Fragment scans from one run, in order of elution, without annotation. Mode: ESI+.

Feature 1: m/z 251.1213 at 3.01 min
<pre>
249.1144 (670)
234.1226 (629)
232.1200 (615)
229.9931 (876)
219.1001 (698)
208.0756 (684)
193.1402 (999)
172.8027 (780)
152.0610 (807)
120.0812 (725)
</pre>

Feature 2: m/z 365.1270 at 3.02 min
<pre>
343.7212 (898)
325.0305 (999)
304.1732 (579)
287.1152 (666)
218.9399 (724)
212.8136 (652)
201.1180 (724)
188.0651 (623)
167.0715 (565)
130.0696 (579)
</pre>

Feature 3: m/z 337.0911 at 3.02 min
<pre>
320.1795 (896)
295.1329 (999)
290.9456 (878)
265.1877 (930)
261.0616 (964)
243.0593 (740)
243.0158 (826)
184.0580 (896)
157.0242 (861)
142.0698 (757)
</pre>

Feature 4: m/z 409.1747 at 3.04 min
<pre>
397.2311 (854)
376.1143 (749)
363.8335 (762)
327.1619 (657)
281.1603 (828)
251.1215 (644)
217.1853 (644)
210.0354 (999)
209.0788 (762)
109.0247 (697)
</pre>

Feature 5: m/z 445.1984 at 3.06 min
<pre>
443.1801 (341)
273.1485 (226)
265.1445 (999)
247.1340 (525)
200.1201 (337)
187.1056 (205)
173.1247 (209)
121.0654 (201)
119.0856 (346)
114.1056 (226)
</pre>

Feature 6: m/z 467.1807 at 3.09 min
<pre>
467.1848 (999)
453.1768 (119)
447.2012 (145)
443.1279 (139)
363.1350 (127)
343.1935 (119)
329.1302 (162)
207.0746 (130)
154.1345 (153)
133.0670 (116)
</pre>

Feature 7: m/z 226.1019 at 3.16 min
<pre>
226.1009 (382)
209.1533 (999)
207.1433 (273)
195.1366 (367)
189.1281 (312)
188.9119 (281)
184.0523 (421)
133.0968 (187)
110.8505 (312)
99.0475 (281)
</pre>

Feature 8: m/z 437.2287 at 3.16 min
<pre>
427.6706 (793)
335.0675 (888)
298.1869 (999)
296.0770 (777)
269.0616 (745)
201.0782 (730)
163.9601 (888)
161.1409 (888)
124.0549 (730)
121.0365 (730)
</pre>

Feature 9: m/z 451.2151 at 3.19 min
<pre>
448.7879 (802)
436.2332 (770)
433.1003 (770)
422.9708 (901)
318.1311 (999)
267.1551 (737)
263.0977 (737)
247.0971 (802)
235.0979 (737)
218.1423 (852)
</pre>

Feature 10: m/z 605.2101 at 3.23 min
<pre>
603.2794 (353)
603.2029 (999)
602.7272 (443)
569.9057 (443)
551.2780 (473)
540.1426 (436)
530.2661 (390)
358.3724 (368)
160.0466 (421)
141.1132 (345)
</pre>

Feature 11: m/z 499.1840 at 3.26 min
<pre>
472.2236 (485)
416.2728 (436)
415.1528 (495)
374.7030 (446)
343.1005 (999)
295.0783 (466)
283.1576 (436)
268.0998 (562)
204.0842 (427)
151.0420 (466)
</pre>

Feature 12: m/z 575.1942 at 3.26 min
<pre>
493.1814 (790)
435.1454 (838)
428.0995 (903)
425.0827 (934)
335.1409 (999)
325.0773 (774)
280.1400 (854)
256.0787 (774)
233.0945 (822)
120.0751 (999)
</pre>

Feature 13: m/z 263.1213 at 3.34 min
<pre>
261.1368 (666)
261.1147 (999)
234.1073 (613)
205.0859 (799)
173.0610 (706)
164.0495 (666)
163.9272 (653)
156.0580 (653)
127.0569 (640)
123.0374 (666)
</pre>

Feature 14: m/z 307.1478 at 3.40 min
<pre>
305.1348 (999)
289.1397 (707)
267.0897 (707)
255.0407 (860)
249.1069 (707)
233.1698 (691)
207.1144 (691)
179.1040 (753)
130.0670 (784)
117.0683 (691)
</pre>

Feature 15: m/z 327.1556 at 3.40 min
<pre>
327.1596 (511)
325.2015 (999)
325.1502 (604)
285.2792 (573)
223.0877 (434)
189.0567 (496)
176.0777 (395)
175.0360 (395)
163.0803 (503)
160.0537 (434)
</pre>

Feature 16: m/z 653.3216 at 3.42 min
<pre>
651.3695 (674)
651.0800 (662)
649.3747 (712)
637.1738 (599)
369.2195 (999)
351.2010 (624)
341.1754 (674)
337.1764 (587)
321.1626 (599)
283.1456 (961)
</pre>

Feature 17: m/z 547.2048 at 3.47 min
<pre>
547.2107 (999)
545.3150 (90)
545.1957 (96)
544.2852 (125)
307.1596 (100)
263.1043 (92)
249.1413 (104)
247.2005 (96)
231.0355 (104)
198.0754 (92)
</pre>

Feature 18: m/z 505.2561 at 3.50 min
<pre>
443.6861 (216)
373.2206 (225)
356.0740 (212)
267.1603 (283)
213.1740 (200)
213.0868 (208)
212.1732 (216)
211.1675 (999)
135.1133 (216)
96.0890 (250)
</pre>

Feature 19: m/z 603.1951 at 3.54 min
<pre>
603.2021 (999)
600.6907 (61)
563.1450 (38)
520.1896 (42)
496.2047 (43)
481.4590 (38)
362.1725 (39)
341.2496 (45)
185.0936 (43)
166.8323 (45)
</pre>

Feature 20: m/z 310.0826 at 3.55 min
<pre>
310.0865 (669)
308.1543 (999)
295.0816 (492)
257.1147 (691)
245.0897 (382)
233.7694 (404)
153.0886 (434)
129.0795 (375)
129.0366 (426)
95.0809 (411)
</pre>

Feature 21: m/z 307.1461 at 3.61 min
<pre>
305.1256 (827)
303.7915 (810)
298.2904 (844)
275.1752 (792)
255.0381 (913)
247.0661 (741)
236.1124 (775)
213.1301 (878)
200.0947 (792)
128.0617 (999)
</pre>

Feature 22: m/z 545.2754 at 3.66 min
<pre>
545.2832 (999)
543.2658 (477)
536.0513 (513)
535.3005 (486)
534.7896 (765)
470.2617 (441)
343.1035 (594)
307.1459 (693)
207.0976 (459)
180.9229 (468)
</pre>

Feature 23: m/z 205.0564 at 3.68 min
<pre>
205.0589 (999)
203.1043 (388)
198.1232 (103)
195.0674 (456)
186.9504 (293)
185.1478 (344)
167.1487 (413)
</pre>

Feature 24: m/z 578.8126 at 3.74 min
<pre>
483.2458 (477)
463.1405 (449)
440.4331 (486)
366.1388 (999)
365.1379 (660)
361.2027 (550)
337.1091 (486)
329.0972 (467)
269.0385 (440)
127.0768 (458)
</pre>

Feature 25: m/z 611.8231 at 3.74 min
<pre>
611.8256 (999)
609.3220 (347)
607.8227 (321)
531.5164 (274)
509.1712 (290)
509.0814 (254)
337.1012 (419)
232.1073 (254)
213.1704 (305)
177.1145 (342)
</pre>

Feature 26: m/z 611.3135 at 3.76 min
<pre>
609.3240 (999)
607.3325 (605)
579.4516 (716)
507.9014 (646)
427.2014 (585)
373.1398 (737)
317.0491 (706)
221.0858 (616)
184.0757 (625)
183.0573 (575)
</pre>

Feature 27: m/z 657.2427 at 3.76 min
<pre>
655.3412 (394)
590.4799 (247)
563.2812 (238)
554.6699 (243)
496.0444 (257)
466.4879 (252)
343.1063 (545)
327.1830 (238)
249.1568 (243)
181.0511 (999)
</pre>

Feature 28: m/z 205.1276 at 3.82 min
<pre>
186.8906 (528)
183.8987 (771)
181.9552 (600)
178.1203 (999)
145.1275 (442)
132.9156 (671)
102.9863 (228)
91.0510 (257)
</pre>

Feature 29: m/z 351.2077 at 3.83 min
<pre>
349.1994 (999)
329.1667 (700)
329.1270 (624)
314.7680 (650)
293.1463 (575)
289.0950 (562)
287.9895 (687)
287.9624 (525)
150.1015 (587)
113.0620 (687)
</pre>

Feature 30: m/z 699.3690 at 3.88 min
<pre>
699.3713 (999)
697.4040 (355)
697.3626 (214)
697.2427 (336)
696.9954 (206)
696.9071 (339)
391.1931 (214)
231.0842 (202)
219.0991 (336)
181.0516 (202)
</pre>

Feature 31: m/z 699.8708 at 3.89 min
<pre>
698.2549 (392)
697.2448 (999)
696.8934 (478)
688.8813 (441)
681.3015 (362)
669.1992 (398)
664.6144 (411)
606.9022 (472)
472.7774 (368)
403.0559 (343)
</pre>

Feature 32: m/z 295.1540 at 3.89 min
<pre>
293.1712 (999)
277.1864 (433)
275.2513 (375)
275.1819 (400)
257.2202 (466)
248.9657 (416)
241.0930 (416)
211.0780 (400)
149.1010 (475)
135.0783 (416)
</pre>

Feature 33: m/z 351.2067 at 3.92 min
<pre>
349.2053 (999)
349.1579 (433)
318.2981 (495)
293.1349 (504)
237.1501 (389)
237.0980 (389)
214.0725 (442)
196.9034 (433)
180.0671 (433)
105.0159 (460)
</pre>

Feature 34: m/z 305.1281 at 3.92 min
<pre>
303.1325 (816)
287.0880 (666)
286.1176 (683)
270.0846 (999)
229.1576 (616)
189.0379 (633)
177.0830 (932)
137.0546 (733)
131.1066 (683)
125.1080 (883)
</pre>

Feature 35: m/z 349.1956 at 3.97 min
<pre>
349.1985 (999)
347.1859 (505)
338.1136 (359)
311.0854 (326)
295.2289 (281)
256.1839 (275)
250.1385 (314)
249.1385 (292)
232.1353 (309)
212.9560 (264)
</pre>

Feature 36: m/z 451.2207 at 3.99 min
<pre>
449.2600 (999)
449.2221 (479)
448.0992 (429)
435.2603 (537)
434.2289 (471)
414.0793 (479)
288.0608 (446)
271.0641 (413)
229.0979 (479)
195.0983 (495)
</pre>

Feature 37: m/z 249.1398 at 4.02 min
<pre>
247.1291 (639)
235.0497 (999)
233.1221 (799)
219.1818 (739)
205.1521 (619)
187.9153 (899)
185.1264 (659)
171.0701 (879)
156.8998 (739)
103.0531 (959)
</pre>

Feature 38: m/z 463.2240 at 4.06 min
<pre>
461.2206 (999)
460.7163 (718)
307.1737 (690)
284.1766 (690)
277.1466 (690)
272.1823 (971)
151.0785 (732)
149.0524 (760)
137.0548 (816)
107.0494 (760)
</pre>

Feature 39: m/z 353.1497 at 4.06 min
<pre>
353.1489 (222)
351.2144 (999)
351.1797 (348)
334.2079 (168)
305.1426 (232)
266.1058 (171)
199.0488 (164)
193.0850 (168)
159.1113 (174)
126.1030 (168)
</pre>

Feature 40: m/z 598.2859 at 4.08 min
<pre>
595.3765 (690)
546.1163 (715)
526.8975 (592)
454.2070 (592)
317.0459 (641)
307.1567 (678)
232.0895 (616)
185.0773 (752)
184.0724 (999)
167.9550 (629)
</pre>

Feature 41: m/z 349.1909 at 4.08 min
<pre>
347.1868 (781)
347.1450 (999)
314.1748 (765)
294.1625 (812)
190.0875 (921)
165.1219 (952)
153.0944 (796)
149.0911 (781)
139.0705 (718)
112.8842 (734)
</pre>

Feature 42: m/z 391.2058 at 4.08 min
<pre>
391.2038 (999)
374.1899 (592)
359.1465 (385)
357.1108 (385)
333.1666 (413)
245.1479 (257)
230.0745 (285)
197.1186 (257)
167.0637 (251)
148.9672 (262)
</pre>

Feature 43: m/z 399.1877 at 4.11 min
<pre>
379.1848 (754)
361.1198 (859)
303.0873 (964)
278.1078 (736)
274.8810 (947)
235.1161 (929)
186.0776 (999)
149.0181 (841)
135.0533 (807)
123.0417 (807)
</pre>

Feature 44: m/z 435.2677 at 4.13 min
<pre>
433.2472 (849)
433.2184 (999)
432.2723 (340)
360.1485 (333)
344.4185 (374)
305.7195 (346)
293.1834 (346)
269.1530 (326)
138.0794 (374)
97.0683 (401)
</pre>

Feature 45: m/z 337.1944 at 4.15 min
<pre>
337.1984 (999)
335.1814 (399)
322.1733 (219)
321.1773 (249)
319.1723 (370)
279.1580 (244)
221.1068 (249)
188.0977 (234)
121.1067 (331)
103.8870 (278)
</pre>

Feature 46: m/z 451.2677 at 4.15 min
<pre>
449.2477 (999)
449.2062 (440)
436.2128 (380)
431.2883 (358)
258.1145 (462)
250.9731 (373)
238.0767 (380)
216.0983 (343)
196.1027 (358)
171.1036 (365)
</pre>

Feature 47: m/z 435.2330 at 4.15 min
<pre>
433.2870 (933)
433.2253 (999)
411.1231 (605)
387.1093 (868)
335.0714 (592)
320.1794 (670)
213.0923 (710)
189.0954 (802)
132.0061 (644)
107.0490 (670)
</pre>

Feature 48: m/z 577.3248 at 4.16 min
<pre>
577.3231 (999)
575.2775 (430)
471.8773 (448)
349.1927 (430)
319.9871 (560)
268.1582 (514)
263.1398 (504)
252.0210 (486)
126.0984 (420)
119.0761 (523)
</pre>

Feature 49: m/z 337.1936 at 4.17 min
<pre>
337.1986 (999)
335.1855 (248)
335.1515 (165)
317.8153 (149)
303.2469 (135)
285.2396 (138)
169.0892 (146)
154.0653 (143)
134.0906 (143)
77.0703 (127)
</pre>

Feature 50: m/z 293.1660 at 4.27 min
<pre>
261.0229 (749)
244.9650 (999)
237.0920 (845)
210.1160 (711)
207.1062 (826)
167.0997 (826)
161.0224 (807)
155.1022 (864)
149.0936 (922)
140.0534 (749)
</pre>

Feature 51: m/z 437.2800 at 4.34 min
<pre>
435.2697 (999)
435.2274 (679)
421.2983 (426)
417.2311 (340)
391.1531 (346)
328.1812 (333)
297.1088 (346)
280.1563 (346)
233.1246 (340)
194.1232 (373)
</pre>

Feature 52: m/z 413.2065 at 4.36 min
<pre>
413.2119 (999)
411.2451 (259)
396.9995 (279)
344.1716 (279)
298.0774 (245)
262.1111 (240)
255.1176 (221)
249.0536 (245)
213.1244 (207)
100.0465 (211)
</pre>

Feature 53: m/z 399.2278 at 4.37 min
<pre>
397.1860 (625)
382.2327 (712)
365.0684 (612)
354.7192 (737)
263.9737 (749)
236.0972 (999)
136.0848 (612)
135.0813 (587)
131.0817 (587)
110.8675 (599)
</pre>

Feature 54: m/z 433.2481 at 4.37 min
<pre>
431.2411 (999)
414.2448 (599)
377.2015 (637)
324.0697 (712)
293.2179 (599)
210.0930 (849)
185.0963 (687)
147.0809 (700)
119.0892 (625)
109.0122 (587)
</pre>

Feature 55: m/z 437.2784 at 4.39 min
<pre>
435.2811 (833)
435.2360 (999)
435.1940 (477)
418.2320 (280)
417.2657 (293)
400.2513 (299)
387.1563 (286)
207.1291 (286)
193.1705 (286)
183.0978 (344)
</pre>

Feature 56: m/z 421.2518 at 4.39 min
<pre>
421.2514 (500)
419.2377 (999)
419.1628 (155)
385.2671 (161)
379.1658 (184)
324.0981 (200)
293.1086 (164)
279.1579 (168)
267.1097 (151)
111.0792 (155)
</pre>

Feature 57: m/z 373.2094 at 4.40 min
<pre>
371.2260 (584)
359.2439 (765)
353.1238 (531)
335.2354 (468)
270.1566 (584)
261.1154 (999)
240.0956 (553)
155.0848 (563)
137.1012 (457)
133.0349 (510)
</pre>

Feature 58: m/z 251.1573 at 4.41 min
<pre>
251.1610 (999)
249.1516 (95)
249.1087 (103)
233.1505 (103)
222.1172 (118)
193.9709 (98)
178.9419 (100)
170.9579 (93)
105.1180 (130)
</pre>

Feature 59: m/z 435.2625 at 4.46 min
<pre>
433.3450 (718)
433.2605 (999)
433.1986 (689)
415.2334 (605)
321.1737 (619)
251.1591 (647)
251.1244 (689)
206.0877 (647)
120.0903 (675)
107.0881 (675)
</pre>

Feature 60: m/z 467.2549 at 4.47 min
<pre>
465.2375 (999)
464.3199 (638)
464.2599 (566)
461.0662 (626)
450.1355 (650)
252.1347 (686)
251.1258 (927)
245.1363 (578)
137.0500 (626)
121.0650 (638)
</pre>

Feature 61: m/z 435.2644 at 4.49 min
<pre>
433.2485 (607)
433.2124 (999)
382.1752 (439)
319.8339 (429)
293.0369 (541)
250.1602 (401)
245.1425 (486)
125.0969 (439)
123.0440 (513)
93.0463 (429)
</pre>

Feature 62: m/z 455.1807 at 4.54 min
<pre>
455.1855 (999)
453.2119 (164)
431.1222 (146)
428.6710 (130)
420.2567 (130)
417.2672 (123)
261.1114 (183)
236.0415 (123)
233.1668 (120)
117.0689 (125)
</pre>

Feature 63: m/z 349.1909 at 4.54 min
<pre>
347.1786 (999)
335.2749 (647)
327.0748 (647)
293.2069 (647)
259.1768 (591)
251.1177 (661)
229.0880 (731)
222.2117 (647)
151.1123 (619)
131.0837 (619)
</pre>

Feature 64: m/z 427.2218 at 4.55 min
<pre>
425.3036 (571)
425.2433 (558)
413.2199 (623)
388.1396 (597)
318.3298 (584)
261.1016 (999)
210.0898 (649)
203.8536 (545)
193.1233 (688)
165.0937 (688)
</pre>

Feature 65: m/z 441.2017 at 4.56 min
<pre>
439.2403 (788)
425.2579 (941)
423.2737 (749)
415.1845 (749)
403.7348 (999)
388.7044 (826)
365.1858 (711)
251.1211 (711)
140.1451 (980)
119.0847 (884)
</pre>

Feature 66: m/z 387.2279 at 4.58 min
<pre>
385.2946 (938)
367.1477 (918)
347.1837 (918)
343.1753 (958)
289.0678 (897)
261.1088 (999)
260.1395 (938)
227.0986 (938)
220.0840 (979)
124.9946 (938)
</pre>

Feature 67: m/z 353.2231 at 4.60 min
<pre>
351.2191 (923)
334.1978 (999)
313.2197 (636)
278.2477 (651)
257.1308 (742)
231.0508 (636)
183.1115 (620)
159.1137 (802)
151.1372 (651)
119.0848 (848)
</pre>

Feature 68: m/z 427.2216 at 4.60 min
<pre>
425.3283 (537)
425.2848 (774)
425.2554 (999)
425.2063 (623)
328.7046 (526)
325.1562 (613)
254.1204 (526)
219.8981 (548)
181.0033 (505)
145.0531 (623)
</pre>

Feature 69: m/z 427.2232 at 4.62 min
<pre>
427.2296 (999)
425.2440 (330)
418.8838 (197)
417.7196 (171)
366.1949 (189)
338.1463 (189)
296.0466 (178)
258.1339 (241)
215.0552 (171)
205.1147 (204)
</pre>

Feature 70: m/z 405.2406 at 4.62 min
<pre>
388.2387 (308)
387.2402 (999)
369.2293 (247)
306.1656 (237)
245.1356 (373)
230.1441 (237)
217.1431 (262)
211.0751 (303)
168.0170 (272)
125.1014 (272)
</pre>

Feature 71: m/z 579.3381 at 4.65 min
<pre>
577.3350 (999)
521.3661 (670)
396.1568 (800)
389.1603 (588)
387.1370 (576)
321.1312 (600)
210.0527 (705)
193.1043 (694)
178.0618 (611)
150.0966 (564)
</pre>

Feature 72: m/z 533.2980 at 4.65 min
<pre>
477.8064 (777)
337.2319 (793)
323.1495 (713)
321.1098 (777)
303.0947 (729)
261.1003 (729)
241.0404 (824)
134.0331 (777)
119.0827 (745)
111.0876 (999)
</pre>

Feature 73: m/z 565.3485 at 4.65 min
<pre>
563.3528 (999)
562.3425 (603)
478.2807 (372)
451.2387 (462)
450.2794 (388)
434.7842 (380)
356.1413 (380)
237.1074 (380)
161.0609 (438)
139.1129 (363)
</pre>

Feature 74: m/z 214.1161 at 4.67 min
<pre>
214.1187 (999)
197.0125 (250)
193.1264 (170)
174.0635 (191)
162.9934 (186)
158.9104 (96)
83.9679 (239)
77.8779 (234)
</pre>

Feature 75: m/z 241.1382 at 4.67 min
<pre>
241.1417 (999)
229.0403 (290)
216.0663 (363)
211.0432 (290)
201.9940 (250)
163.0718 (414)
161.1614 (255)
153.0690 (278)
123.0905 (301)
105.0344 (267)
</pre>

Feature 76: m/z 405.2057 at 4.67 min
<pre>
403.1830 (999)
387.1722 (618)
385.2244 (904)
361.2074 (761)
298.1839 (634)
291.2343 (697)
280.2499 (634)
201.1604 (729)
171.1063 (634)
154.1223 (650)
</pre>

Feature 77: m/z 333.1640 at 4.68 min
<pre>
333.1660 (999)
331.1885 (484)
314.2702 (375)
308.1643 (331)
299.2607 (337)
278.1348 (331)
275.1125 (312)
245.0586 (337)
219.1844 (274)
149.0645 (611)
</pre>

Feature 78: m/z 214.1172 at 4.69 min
<pre>
214.1211 (999)
212.1318 (367)
197.0265 (339)
195.1341 (403)
191.0795 (394)
188.0870 (55)
172.9415 (275)
168.1538 (412)
157.1066 (348)
110.9807 (211)
</pre>

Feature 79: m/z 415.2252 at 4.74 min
<pre>
415.2294 (999)
412.2379 (232)
397.2204 (409)
361.2338 (265)
300.1909 (254)
273.0991 (243)
227.1253 (430)
171.0984 (237)
135.0373 (232)
115.0685 (232)
</pre>

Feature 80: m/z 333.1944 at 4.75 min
<pre>
331.1906 (864)
331.1580 (999)
313.1632 (494)
306.8450 (617)
295.1363 (494)
226.8826 (505)
223.0734 (494)
207.9722 (640)
190.0244 (595)
177.0858 (943)
</pre>

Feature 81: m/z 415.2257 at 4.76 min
<pre>
413.2654 (685)
403.7196 (712)
397.2316 (685)
396.2007 (712)
281.7415 (685)
273.1125 (685)
263.0917 (862)
227.1287 (999)
226.7569 (917)
189.0847 (685)
</pre>

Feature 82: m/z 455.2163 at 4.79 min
<pre>
453.2168 (921)
438.8189 (827)
343.1567 (874)
342.1178 (749)
326.2624 (827)
291.0609 (718)
283.1829 (936)
242.1106 (874)
167.1100 (827)
105.0690 (999)
</pre>

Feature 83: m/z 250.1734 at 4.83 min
<pre>
250.1764 (999)
241.0710 (264)
233.0425 (254)
230.0020 (228)
193.1207 (191)
163.1076 (254)
150.9780 (217)
135.0766 (274)
122.0943 (223)
116.9786 (248)
</pre>

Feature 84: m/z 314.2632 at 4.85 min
<pre>
314.2646 (813)
311.1197 (344)
305.1698 (328)
296.2574 (470)
295.1907 (328)
278.2457 (988)
275.7595 (306)
153.1352 (322)
149.0588 (999)
112.0018 (328)
</pre>

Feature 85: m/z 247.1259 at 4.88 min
<pre>
247.1294 (999)
245.1207 (132)
231.1323 (88)
227.1464 (220)
194.0179 (224)
153.0688 (145)
151.1640 (40)
135.0789 (154)
135.0544 (251)
91.9552 (185)
</pre>

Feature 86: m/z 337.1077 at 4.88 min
<pre>
337.1036 (999)
335.2010 (153)
295.1840 (130)
289.1793 (143)
289.1523 (136)
257.8875 (133)
244.1153 (164)
211.1240 (140)
203.1070 (198)
170.7887 (136)
</pre>

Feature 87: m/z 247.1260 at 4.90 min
<pre>
247.1269 (999)
245.1862 (167)
245.1021 (180)
227.1434 (167)
217.1147 (242)
211.1038 (205)
160.1320 (238)
135.0581 (167)
128.0504 (176)
117.0755 (196)
</pre>

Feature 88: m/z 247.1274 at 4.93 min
<pre>
247.1311 (999)
232.0167 (211)
219.1371 (283)
217.1880 (307)
209.9688 (169)
209.7584 (301)
205.0604 (307)
136.1776 (205)
136.0545 (283)
135.0535 (559)
</pre>

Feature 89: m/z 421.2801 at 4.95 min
<pre>
419.2797 (999)
419.2376 (738)
401.2537 (288)
393.1677 (302)
383.1491 (342)
319.1441 (362)
225.0368 (268)
164.1491 (308)
123.0839 (389)
111.0772 (275)
</pre>

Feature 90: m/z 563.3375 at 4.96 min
<pre>
561.3409 (999)
526.2723 (697)
507.2880 (736)
480.2329 (631)
370.1170 (618)
337.1187 (802)
315.2131 (631)
265.1003 (684)
208.1044 (592)
111.0772 (618)
</pre>

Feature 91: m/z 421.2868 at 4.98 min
<pre>
421.2905 (999)
419.3600 (443)
419.2798 (622)
419.2375 (395)
383.2039 (377)
363.2230 (311)
332.8787 (317)
317.2591 (329)
241.2570 (323)
205.0921 (443)
</pre>

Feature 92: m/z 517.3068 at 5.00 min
<pre>
517.3109 (999)
485.2969 (838)
335.1774 (709)
279.8603 (919)
251.1310 (758)
246.1285 (693)
223.1805 (886)
211.1156 (677)
188.0952 (870)
125.0570 (822)
</pre>

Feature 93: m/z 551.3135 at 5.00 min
<pre>
551.3181 (780)
549.3765 (999)
549.3100 (692)
548.3455 (535)
419.1365 (456)
375.6591 (464)
371.9649 (464)
328.1456 (552)
292.1692 (438)
175.0760 (473)
</pre>

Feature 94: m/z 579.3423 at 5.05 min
<pre>
579.3496 (999)
577.3494 (876)
560.5222 (641)
433.2252 (629)
403.3355 (691)
339.2305 (629)
333.1980 (592)
303.1363 (728)
143.1061 (579)
115.0750 (654)
</pre>

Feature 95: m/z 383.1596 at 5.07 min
<pre>
373.0634 (711)
347.2207 (762)
342.1988 (999)
340.8746 (864)
339.2231 (745)
323.1530 (745)
312.2024 (864)
299.1642 (711)
289.2201 (711)
201.1272 (762)
</pre>

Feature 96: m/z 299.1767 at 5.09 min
<pre>
264.1543 (860)
258.2486 (694)
257.2304 (999)
247.1064 (805)
224.0343 (666)
220.0501 (666)
195.1394 (555)
193.1759 (888)
193.0818 (707)
92.0945 (596)
</pre>

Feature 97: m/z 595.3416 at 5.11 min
<pre>
595.3394 (999)
593.3398 (404)
592.2998 (324)
577.3885 (351)
572.2587 (337)
511.1360 (324)
430.1437 (318)
283.1658 (318)
219.1076 (331)
187.1107 (318)
</pre>

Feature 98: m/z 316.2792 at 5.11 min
<pre>
316.2771 (321)
281.2656 (514)
280.2618 (999)
261.1899 (345)
204.1720 (298)
195.1616 (245)
155.1442 (251)
151.1149 (263)
110.1121 (251)
105.0342 (339)
</pre>

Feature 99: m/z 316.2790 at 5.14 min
<pre>
298.2764 (124)
281.2707 (248)
280.2637 (999)
263.2366 (157)
255.1206 (99)
250.2533 (164)
217.9249 (106)
149.0607 (157)
107.0716 (97)
75.0257 (121)
</pre>

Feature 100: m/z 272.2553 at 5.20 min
<pre>
272.2570 (999)
270.2676 (96)
253.9963 (94)
250.7302 (86)
230.2041 (94)
224.1565 (106)
224.1326 (113)
174.1368 (82)
154.0775 (103)
125.9665 (125)
</pre>

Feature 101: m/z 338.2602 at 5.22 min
<pre>
338.2639 (999)
336.2161 (298)
318.2056 (321)
277.2191 (291)
272.2311 (291)
242.8511 (298)
237.1807 (365)
218.9985 (365)
181.1155 (335)
152.1762 (306)
</pre>

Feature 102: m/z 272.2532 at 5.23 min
<pre>
269.9995 (108)
256.2599 (108)
255.2549 (313)
254.3010 (122)
254.2464 (999)
236.2376 (145)
230.1227 (138)
225.1530 (134)
183.7825 (138)
168.8331 (108)
</pre>

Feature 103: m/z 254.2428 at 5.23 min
<pre>
254.2454 (999)
234.2260 (142)
219.0664 (132)
212.1461 (163)
195.0728 (166)
183.1705 (132)
151.1077 (146)
148.9914 (260)
118.1548 (125)
109.0620 (128)
</pre>

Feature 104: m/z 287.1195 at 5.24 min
<pre>
285.2799 (999)
271.2306 (379)
253.1945 (346)
249.1444 (443)
225.1530 (387)
150.1233 (427)
135.0534 (419)
128.9574 (508)
106.0874 (330)
99.0792 (443)
</pre>

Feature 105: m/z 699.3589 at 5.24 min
<pre>
697.3743 (635)
697.3008 (495)
696.8887 (476)
696.4440 (765)
696.3973 (999)
616.6337 (570)
441.9847 (458)
282.9149 (458)
204.0015 (523)
179.1123 (467)
</pre>

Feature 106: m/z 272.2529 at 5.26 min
<pre>
272.2512 (117)
255.2512 (133)
254.2477 (999)
244.2550 (124)
236.2363 (250)
224.2421 (122)
211.2048 (124)
210.1186 (112)
194.0704 (117)
125.1324 (150)
</pre>

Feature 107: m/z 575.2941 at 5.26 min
<pre>
573.3007 (465)
557.2991 (456)
540.2950 (672)
524.9525 (448)
401.2134 (620)
390.1418 (517)
307.1060 (448)
227.1294 (999)
192.9491 (482)
179.1095 (431)
</pre>

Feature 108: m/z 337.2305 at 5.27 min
<pre>
335.3037 (272)
335.2165 (999)
335.1724 (212)
334.2773 (151)
327.1542 (158)
324.9977 (155)
303.2016 (151)
266.8493 (168)
226.1065 (195)
92.0009 (151)
</pre>

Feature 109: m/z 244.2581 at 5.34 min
<pre>
227.0925 (846)
224.0822 (999)
205.0491 (948)
201.2422 (768)
199.0964 (333)
197.1606 (846)
135.0512 (743)
</pre>

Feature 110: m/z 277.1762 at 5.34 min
<pre>
277.1750 (999)
275.1917 (462)
275.1620 (549)
248.1559 (437)
248.1183 (487)
223.2071 (462)
135.1113 (512)
125.0547 (450)
121.0673 (475)
96.1221 (712)
</pre>

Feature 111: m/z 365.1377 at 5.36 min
<pre>
365.1371 (999)
363.2753 (159)
363.2180 (77)
355.3151 (79)
270.2612 (77)
244.0904 (77)
193.1566 (84)
187.0373 (80)
165.9952 (89)
110.0724 (135)
</pre>

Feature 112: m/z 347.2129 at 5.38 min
<pre>
345.1727 (818)
328.0227 (818)
314.1465 (872)
287.1589 (745)
286.2322 (745)
265.1000 (999)
246.0752 (745)
141.0255 (745)
95.0867 (763)
91.0585 (835)
</pre>

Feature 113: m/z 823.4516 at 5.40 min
<pre>
823.4628 (999)
821.4762 (455)
806.5518 (349)
780.3540 (357)
537.7251 (414)
337.1036 (357)
285.1320 (414)
277.9918 (341)
235.1284 (430)
229.1515 (430)
</pre>

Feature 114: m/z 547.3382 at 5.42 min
<pre>
529.3665 (418)
529.3256 (604)
527.1939 (380)
387.2360 (686)
371.2198 (544)
359.2434 (999)
353.2057 (380)
345.2241 (455)
247.2159 (403)
173.1244 (552)
</pre>

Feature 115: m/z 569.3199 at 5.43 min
<pre>
569.3264 (999)
567.3369 (840)
454.3295 (393)
451.1829 (358)
410.1748 (413)
353.1833 (448)
314.6720 (427)
259.0231 (324)
207.1117 (317)
182.0864 (344)
</pre>

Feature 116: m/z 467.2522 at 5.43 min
<pre>
467.2512 (999)
465.2876 (873)
465.2455 (333)
390.1300 (217)
359.2688 (217)
315.1488 (217)
296.1454 (328)
242.0917 (227)
194.1730 (227)
189.1773 (247)
</pre>

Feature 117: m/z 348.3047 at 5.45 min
<pre>
348.3067 (999)
331.1877 (372)
330.2971 (455)
328.1809 (310)
316.0504 (338)
289.1722 (324)
264.1607 (324)
191.1342 (344)
136.0776 (331)
99.0435 (296)
</pre>

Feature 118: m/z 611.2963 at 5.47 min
<pre>
609.3116 (890)
443.7228 (944)
431.2260 (999)
329.1770 (890)
281.7008 (781)
249.1569 (817)
243.0993 (799)
214.0607 (854)
213.0398 (854)
163.1405 (799)
</pre>

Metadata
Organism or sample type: Homo sapiens
Acquired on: maXis
Clinical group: healthy
Material: skin swab
Extract: ethanol-water (1:1)
Method: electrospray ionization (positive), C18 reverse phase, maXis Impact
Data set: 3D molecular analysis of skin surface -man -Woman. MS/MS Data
